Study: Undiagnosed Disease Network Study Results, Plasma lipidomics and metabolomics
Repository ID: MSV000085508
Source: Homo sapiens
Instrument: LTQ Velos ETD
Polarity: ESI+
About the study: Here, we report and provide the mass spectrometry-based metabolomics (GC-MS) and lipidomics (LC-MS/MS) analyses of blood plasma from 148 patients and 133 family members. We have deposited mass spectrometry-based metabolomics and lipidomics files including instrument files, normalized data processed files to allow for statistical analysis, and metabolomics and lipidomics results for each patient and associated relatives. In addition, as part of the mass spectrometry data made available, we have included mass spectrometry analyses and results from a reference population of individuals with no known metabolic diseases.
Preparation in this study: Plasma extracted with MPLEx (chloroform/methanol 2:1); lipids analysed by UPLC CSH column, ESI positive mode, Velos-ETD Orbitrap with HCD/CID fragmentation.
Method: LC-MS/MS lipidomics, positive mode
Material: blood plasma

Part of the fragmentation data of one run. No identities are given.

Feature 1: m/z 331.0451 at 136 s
225.0223 48; 269.0111 121; 271.1061 33; 287.0047 1000; 313.1852 64; 331.0482 239

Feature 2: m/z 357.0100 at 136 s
143.0818 20; 201.0885 6; 229.0827 9; 240.9978 10; 247.0929 117; 252.9984 18; 267.0133 26; 295.0087 17; 295.9941 10; 296.9876 180; 310.0094 9; 311.0032 152; 313.0177 11; 338.9986 16; 357.0093 1000

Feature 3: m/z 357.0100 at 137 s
113.1516 69; 125.1158 31; 155.0316 29; 163.1725 58; 167.1947 46; 169.1473 80; 171.1531 39; 201.0005 48; 211.1595 34; 219.1551 40; 225.1895 57; 227.0771 66; 237.1716 50; 239.1499 40; 241.0289 34; 245.1389 56; 247.1035 110; 251.1995 44; 253.2410 52; 257.1570 60; 267.1332 38; 269.1978 120; 279.2776 33; 286.9744 31; 293.2661 57; 295.0596 351; 297.1415 311; 297.9580 42; 311.0853 682; 312.0127 103; 313.0676 137; 315.2994 42; 321.2119 119; 325.2372 34; 339.0533 1000; 340.1689 219

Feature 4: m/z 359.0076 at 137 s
113.0479 30; 123.0558 84; 145.1689 35; 147.0461 51; 149.1607 48; 153.0929 37; 155.0909 61; 163.1978 30; 169.0718 40; 205.1670 63; 217.2136 38; 225.1230 30; 227.2720 71; 231.1685 104; 235.2962 31; 247.2022 49; 249.1870 36; 253.0218 47; 271.1391 63; 285.1068 50; 295.1916 40; 297.0245 162; 299.0250 410; 300.1255 66; 301.1367 55; 312.9404 561; 314.0570 79; 314.8507 43; 317.1959 37; 323.2602 93; 324.1513 48; 325.0679 41; 327.2268 90; 331.3739 55; 341.1945 1000; 342.1656 553

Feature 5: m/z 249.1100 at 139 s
116.0707 1000; 132.0658 45; 160.0608 323; 249.1090 754

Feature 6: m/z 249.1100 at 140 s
116.0443 1000; 118.0723 103; 132.1121 99; 137.1615 27; 147.1100 21; 160.0269 257; 161.1060 29; 163.0827 28; 175.1471 33; 185.2215 27; 187.1550 41; 189.1769 108; 191.2422 54; 193.2173 21; 203.0801 123; 205.1786 28; 207.1459 55; 213.1981 49; 221.0889 90; 231.1729 517; 232.1646 34

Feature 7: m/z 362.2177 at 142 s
97.0128 134; 99.0947 101; 101.0039 63; 109.1029 33; 111.0992 53; 113.0460 91; 115.1168 66; 123.1249 49; 126.9224 28; 141.1495 30; 153.1481 31; 157.0751 105; 169.0378 40; 181.2034 35; 215.1495 48; 221.1324 46; 232.1708 53; 243.2495 30; 255.2666 37; 257.0898 35; 285.1501 60; 287.1298 29; 297.2519 32; 298.2270 39; 299.2459 54; 302.2545 68; 316.0204 38; 317.1992 56; 318.2161 35; 326.2380 31; 327.1498 152; 330.2687 143; 334.4000 32; 340.3699 32; 344.2719 295; 345.1743 1000

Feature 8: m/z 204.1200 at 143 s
60.0477 272; 85.0308 294; 144.1715 41; 145.0493 1000; 186.2132 21; 187.1451 32

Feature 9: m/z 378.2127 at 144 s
85.0864 74; 95.1017 139; 97.0890 368; 99.0603 548; 101.1230 134; 109.1237 90; 111.1119 242; 113.0728 373; 115.1092 385; 121.0489 83; 123.1001 311; 127.0520 69; 137.1181 91; 139.0701 116; 141.1263 253; 142.1250 106; 155.0746 69; 157.1060 468; 159.0654 110; 169.1468 84; 171.1519 97; 227.2317 72; 248.1971 267; 285.1042 221; 287.2303 80; 290.2621 129; 318.2046 105; 327.1690 92; 332.1425 160; 333.1249 162; 334.3329 93; 342.2536 105; 343.2641 299; 346.2166 82; 360.2962 856; 361.1691 1000

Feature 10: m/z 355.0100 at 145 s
103.0756 6; 143.0820 14; 160.0604 6; 171.1492 6; 239.0015 6; 247.0930 109; 251.0004 20; 265.0165 31; 267.1207 5; 293.0125 11; 294.9910 173; 309.0066 152; 311.0222 15; 337.0020 16; 355.0122 1000

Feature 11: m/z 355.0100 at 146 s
103.0801 33; 123.1521 41; 127.0693 31; 167.2193 33; 169.1542 33; 175.2206 30; 181.1301 34; 183.0977 32; 193.1963 38; 195.1324 32; 199.0872 48; 209.2118 42; 223.1981 44; 225.0748 35; 227.1726 56; 229.1809 50; 237.1064 32; 239.1559 45; 249.2437 52; 255.1843 105; 267.1332 114; 277.2435 37; 281.1754 76; 291.3469 43; 292.9524 123; 295.1827 192; 297.0233 71; 299.0493 55; 309.0601 448; 311.0679 66; 313.1380 48; 319.2045 159; 323.1614 59; 327.1958 44; 337.1124 1000; 338.2059 80

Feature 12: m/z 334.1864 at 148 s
97.0574 278; 99.0129 240; 101.1040 214; 109.0533 154; 111.1507 88; 113.1305 177; 115.0469 171; 127.1611 34; 137.0869 45; 139.1546 46; 141.1778 77; 149.1554 220; 155.1318 52; 157.0625 173; 167.2145 41; 169.1284 176; 171.1252 280; 187.0936 55; 195.0375 53; 199.0837 80; 204.1892 54; 215.1437 103; 241.1780 58; 242.9746 70; 256.9865 93; 267.1716 47; 270.1765 67; 271.1353 64; 276.2975 40; 288.2570 86; 290.2759 66; 298.2298 40; 299.1804 199; 306.3613 60; 316.2184 505; 317.1565 1000

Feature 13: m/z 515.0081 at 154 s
104.9923 319; 186.9957 1000; 268.9989 471

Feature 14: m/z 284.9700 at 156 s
104.9923 184; 120.9664 1000; 120.9868 47; 121.0095 73; 186.9956 42; 197.0791 23; 198.0320 48; 202.8865 205; 202.9700 228; 203.0300 24; 203.0659 44; 226.0269 172

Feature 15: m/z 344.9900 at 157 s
213.0915 48; 262.9652 1000; 271.1494 52; 285.0947 40; 327.0796 22

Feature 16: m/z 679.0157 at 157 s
104.9922 109; 186.9958 478; 268.9194 39; 268.9988 1000; 350.9189 65

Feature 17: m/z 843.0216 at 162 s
514.9449 148; 596.9246 46; 678.9287 1000; 760.9634 411

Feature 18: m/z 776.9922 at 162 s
448.9493 31; 514.9624 20; 530.9209 92; 597.0541 52; 612.9118 1000; 678.9556 97; 694.9064 452; 718.9859 106; 733.0801 32

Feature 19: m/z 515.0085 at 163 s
104.9923 330; 186.9958 1000; 268.9174 31; 268.9989 462

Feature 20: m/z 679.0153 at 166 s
104.9922 106; 186.9958 500; 268.9178 58; 268.9989 1000; 350.9192 87

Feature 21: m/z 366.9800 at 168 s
104.9923 221; 120.9663 587; 123.0417 185; 123.8680 27; 129.9029 25; 137.0577 89; 181.0840 63; 186.9124 188; 186.9958 421; 193.0831 52; 195.0998 32; 202.8864 711; 202.9697 1000; 203.0044 35; 203.0292 232; 203.0651 37; 207.0999 33; 209.0808 31; 220.1371 26; 220.8951 30; 237.1096 125; 241.2370 32; 253.0869 127; 261.2123 33; 265.1413 70; 268.9157 67; 271.8227 30; 284.8893 601; 284.9733 64; 285.0666 46; 285.1072 38; 299.8524 27; 307.0935 82; 307.1508 80; 331.9680 25; 356.7118 31

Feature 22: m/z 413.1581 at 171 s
137.1016 80; 139.0512 94; 153.0402 64; 181.1192 78; 195.1823 84; 197.1391 133; 209.0768 228; 211.0654 71; 223.0878 409; 225.0794 492; 227.1662 86; 239.1388 138; 249.0583 83; 251.1539 79; 253.0648 349; 255.1602 94; 265.0861 71; 267.1179 301; 269.0815 92; 281.1174 225; 283.1111 1000; 297.1791 85; 299.1277 251; 309.1750 110; 311.1868 80; 313.1851 65; 324.2214 64; 325.1624 704; 331.0283 583; 339.1512 592; 341.2220 127; 353.2128 264; 355.1422 95; 367.2057 99; 381.1769 125; 395.2632 234

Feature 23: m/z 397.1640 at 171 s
121.0625 28; 123.0418 97; 137.0367 62; 137.0576 52; 139.0162 33; 179.1052 21; 180.0550 62; 181.0839 31; 193.0841 43; 195.0992 25; 207.0995 68; 209.0584 31; 209.0789 179; 223.0733 41; 223.0937 30; 225.0528 64; 233.0224 30; 233.0386 34; 233.0581 22; 233.0739 23; 237.1097 49; 239.0713 24; 251.0879 21; 251.1254 31; 253.0844 21; 265.0981 23; 267.0640 29; 267.1203 107; 283.0952 216; 309.1099 34; 309.1685 54; 315.1559 20; 323.1272 25; 323.1488 36; 337.1652 26; 397.1581 1000

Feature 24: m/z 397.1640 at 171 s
123.0123 110; 137.0443 146; 139.0185 118; 165.1232 120; 180.0839 133; 181.0431 147; 193.0664 120; 195.0781 112; 197.1001 135; 207.0491 209; 209.0477 411; 211.0426 103; 223.0191 212; 225.0592 336; 233.0804 132; 237.1129 237; 239.1016 201; 251.1186 183; 253.0873 117; 255.1492 102; 265.1479 165; 267.0987 1000; 281.1105 150; 283.0673 968; 293.1221 109; 295.1060 107; 297.1578 204; 309.1306 802; 315.1534 473; 323.1221 498; 325.1237 134; 337.1758 556; 339.1618 282; 351.1717 145; 365.1802 125; 379.2122 432

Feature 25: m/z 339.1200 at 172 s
123.0083 31; 137.0938 41; 139.0315 22; 153.1119 16; 165.1311 14; 169.0679 12; 181.1281 32; 191.0959 11; 193.1664 39; 195.2017 14; 197.1238 19; 207.1437 22; 208.2010 18; 209.0501 188; 211.1531 20; 219.1511 15; 221.1820 25; 223.1305 24; 225.0119 247; 233.1830 12; 237.1373 22; 239.1171 34; 250.1116 12; 251.0892 137; 257.0928 61; 265.1100 52; 267.1904 70; 277.1643 13; 279.1287 193; 281.1724 61; 293.2639 37; 295.1740 12; 303.3012 27; 307.1866 21; 321.1835 169; 339.1225 1000

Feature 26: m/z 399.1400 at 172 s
101.0963 128; 123.0418 305; 137.0367 292; 137.0576 134; 139.0161 220; 143.0114 132; 153.0315 87; 180.0552 347; 181.0842 218; 183.0634 109; 193.0845 92; 195.0418 69; 195.0997 161; 197.0582 104; 197.0787 115; 199.0734 1000; 207.0982 80; 209.0581 143; 209.0784 122; 211.0950 82; 213.0535 156; 225.0539 114; 237.1103 117; 253.0856 171; 255.1200 130; 267.0639 216; 267.1183 371; 269.0793 509; 269.1360 178; 283.0954 110; 295.1536 68; 299.1624 300; 311.0868 98; 311.1259 606; 317.0967 138; 338.8850 106

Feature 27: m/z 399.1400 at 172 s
123.1059 31; 137.1082 49; 139.0097 59; 153.0879 62; 180.0473 69; 181.1942 42; 193.1919 36; 194.1762 26; 195.0994 82; 197.0626 53; 199.1704 180; 209.1161 66; 211.0712 56; 213.1229 32; 225.1536 52; 227.0666 31; 237.2363 35; 239.1817 36; 253.1169 89; 255.1860 75; 267.1597 165; 269.0760 369; 281.1986 30; 283.1518 47; 285.0923 65; 299.1922 1000; 311.1026 425; 317.1972 115; 325.1706 141; 339.1359 115; 341.2138 53; 353.3065 42; 363.1772 32; 367.2026 29; 380.2976 29; 381.2308 150

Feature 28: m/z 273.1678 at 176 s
87.0830 5; 113.1208 5; 123.1218 5; 131.1169 6; 145.1878 7; 147.1250 7; 153.0865 10; 159.0909 5; 161.0395 6; 162.9541 10; 169.0976 6; 170.1855 5; 171.1462 6; 173.2204 8; 175.1841 8; 184.2189 6; 187.1842 6; 189.1691 8; 191.1767 7; 197.1348 6; 199.1877 12; 201.1666 9; 203.1063 8; 213.2113 30; 215.1423 35; 217.1063 16; 227.1574 48; 229.0935 21; 231.2155 32; 237.2011 19; 241.1866 11; 245.3018 32; 255.2201 200; 256.1660 91; 273.1686 1000

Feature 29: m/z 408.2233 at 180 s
95.0884 97; 97.0765 464; 99.0530 304; 101.0549 246; 109.1176 233; 111.0629 213; 113.1122 643; 115.0728 400; 125.1371 125; 131.0980 205; 137.1648 110; 141.1121 102; 155.1340 106; 157.1024 221; 169.1467 294; 171.1475 201; 181.1980 108; 257.2372 151; 278.1912 209; 293.2699 99; 307.2792 107; 319.2964 132; 320.2612 94; 341.2999 95; 347.1856 88; 348.2336 206; 349.2388 144; 350.2491 160; 357.1997 205; 363.3186 120; 372.3835 101; 373.2076 236; 389.2403 478; 390.2314 884; 391.1514 1000; 399.8979 121

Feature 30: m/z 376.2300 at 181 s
97.0944 99; 99.0393 402; 101.0652 36; 109.1230 47; 111.0595 61; 113.1052 119; 115.1169 51; 123.1469 48; 127.1288 30; 141.0738 44; 153.1316 30; 157.0495 450; 167.0566 38; 169.1964 72; 171.0628 58; 195.2294 25; 201.1738 22; 213.0842 28; 215.0493 36; 229.1760 25; 246.2167 28; 271.1224 35; 281.2279 25; 299.2213 96; 301.1408 37; 313.0775 52; 316.2751 61; 317.1179 29; 318.2342 24; 325.2381 40; 331.1926 59; 340.1314 41; 341.1793 366; 357.2852 33; 358.3169 186; 359.1746 1000

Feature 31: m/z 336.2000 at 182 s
97.0647 491; 99.0446 403; 111.0812 307; 115.0752 612; 123.0807 499; 135.1325 310; 149.8770 333; 172.8014 357; 174.7973 318; 266.1528 345; 300.1760 288; 318.2088 1000

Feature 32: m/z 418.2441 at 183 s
97.1269 64; 99.1342 84; 109.1454 26; 111.0214 31; 113.0384 71; 123.1491 72; 125.1106 26; 137.1804 21; 139.1379 30; 141.1226 39; 153.1205 33; 155.1425 32; 157.0981 118; 169.1288 56; 171.1156 26; 215.2350 26; 241.2343 21; 245.2256 25; 255.1759 26; 287.1780 22; 288.2713 24; 330.2507 26; 341.3065 111; 343.2305 42; 355.3031 29; 358.2177 62; 365.1944 25; 367.3145 47; 373.2484 43; 374.2916 21; 382.2881 25; 383.2663 280; 390.3555 21; 399.4748 43; 400.3370 222; 401.2354 1000

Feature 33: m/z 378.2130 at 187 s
85.1100 94; 99.0173 510; 111.0628 205; 113.0459 308; 115.0902 432; 123.1364 280; 129.1582 115; 137.0915 67; 139.1673 117; 141.0976 181; 142.1091 79; 153.1730 49; 155.1676 90; 157.0374 579; 159.1278 69; 171.1334 143; 176.1769 55; 213.1997 64; 231.2452 57; 248.2229 366; 287.1389 69; 290.2394 54; 301.1893 95; 303.2275 48; 318.2653 215; 320.2416 113; 327.2047 72; 332.3857 79; 333.2279 91; 334.3053 82; 341.3411 69; 342.3057 118; 343.2521 367; 360.1737 898; 361.2449 1000; 369.8311 66

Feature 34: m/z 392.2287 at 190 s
97.0519 177; 99.0495 226; 101.1115 110; 111.1149 83; 113.0311 293; 115.0926 136; 123.0971 147; 125.0087 80; 127.0789 61; 131.0608 49; 137.0807 47; 141.1582 65; 149.1436 127; 150.0664 57; 157.0687 272; 167.0906 60; 169.0527 54; 171.0680 81; 181.1497 54; 212.2292 51; 215.1163 50; 245.1416 49; 262.2759 63; 279.0562 63; 280.1247 75; 325.1901 51; 329.1881 65; 332.2287 85; 333.1718 52; 337.0302 132; 341.1106 158; 356.3212 85; 357.1613 328; 373.3888 130; 374.2663 700; 375.1752 1000

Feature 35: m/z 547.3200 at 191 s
123.1275 49; 137.0192 47; 195.1651 54; 197.1292 79; 211.0495 112; 227.1875 68; 267.2497 49; 269.2116 131; 271.1809 49; 283.2278 62; 285.1386 56; 311.2586 58; 341.2073 59; 343.1493 128; 357.1613 230; 401.3133 60; 415.2484 61; 417.2530 430; 431.4768 48; 433.2281 51; 443.3517 51; 449.1251 69; 459.3074 148; 471.1827 63; 473.2584 119; 484.3227 61; 485.3506 64; 487.2144 260; 489.3318 142; 503.2878 100; 511.4360 62; 512.4414 173; 515.3900 62; 528.6266 164; 529.4235 1000; 530.3079 673

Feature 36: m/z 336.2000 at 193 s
97.0915 281; 109.1048 48; 113.0425 94; 115.1330 100; 123.1194 132; 131.1317 122; 137.1412 71; 141.1840 76; 153.1359 37; 157.1596 76; 166.0193 41; 169.1557 34; 177.1624 56; 179.0680 40; 181.0499 83; 189.1985 62; 193.0759 43; 204.0849 36; 206.1375 41; 218.2194 45; 221.2425 36; 222.2250 90; 230.8888 37; 248.1503 61; 269.1443 79; 276.1601 105; 277.1006 699; 278.1640 152; 285.2335 77; 290.3056 86; 292.1851 75; 294.3072 98; 299.7387 55; 301.2530 127; 318.2087 1000; 319.1279 683

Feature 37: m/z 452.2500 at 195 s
97.0648 421; 99.0439 1000; 101.0596 377; 107.9782 264; 115.0749 619; 123.0409 520; 181.9246 304; 193.0817 392; 364.2129 338; 391.2285 296; 416.3298 311; 444.3248 432; 445.3003 304

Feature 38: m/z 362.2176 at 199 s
85.0449 27; 95.1257 48; 97.1279 180; 99.1329 215; 109.1460 50; 111.0596 71; 113.0076 146; 115.1499 76; 123.1407 70; 125.1520 30; 131.1106 29; 132.1446 28; 137.0701 29; 139.1622 36; 141.1711 52; 153.1164 26; 155.0327 36; 157.1314 165; 169.1948 27; 171.0913 42; 181.0615 64; 204.2066 44; 215.1785 54; 232.1656 50; 285.1662 46; 287.1993 30; 295.2270 25; 299.1855 30; 302.2939 40; 303.1149 58; 316.2142 27; 317.1956 37; 326.4042 40; 327.2092 114; 344.1004 255; 345.1571 1000

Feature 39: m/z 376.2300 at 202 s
97.0686 104; 99.0559 296; 101.1274 40; 111.0718 41; 113.0865 91; 115.1382 47; 123.1371 72; 125.1023 54; 127.0611 28; 139.1294 27; 141.0781 43; 153.1308 25; 155.1747 21; 157.0584 428; 165.1697 24; 169.0834 70; 171.1408 40; 173.1882 23; 181.1826 22; 209.2177 75; 215.1300 39; 271.1909 41; 299.0805 90; 301.1225 36; 313.1532 51; 315.2147 22; 316.2036 64; 317.0896 60; 325.2561 24; 331.2585 44; 340.1557 52; 341.1843 348; 357.3654 44; 358.4040 225; 359.1951 1000

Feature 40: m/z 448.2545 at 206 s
97.0806 133; 99.0464 115; 101.0835 79; 109.0933 103; 111.1279 81; 113.1095 131; 115.0508 175; 123.1268 138; 125.1102 54; 126.9249 86; 137.1606 59; 139.0903 48; 141.1786 127; 153.1766 51; 157.1360 153; 165.1844 57; 169.0408 277; 171.1131 48; 179.1926 52; 183.0873 55; 187.0305 102; 204.0813 100; 229.1654 55; 243.0774 71; 301.2242 56; 318.1676 286; 371.1896 153; 381.2452 90; 385.1369 95; 388.3007 79; 395.2633 52; 397.2562 93; 413.1282 396; 429.3870 103; 430.4076 396; 431.2306 1000
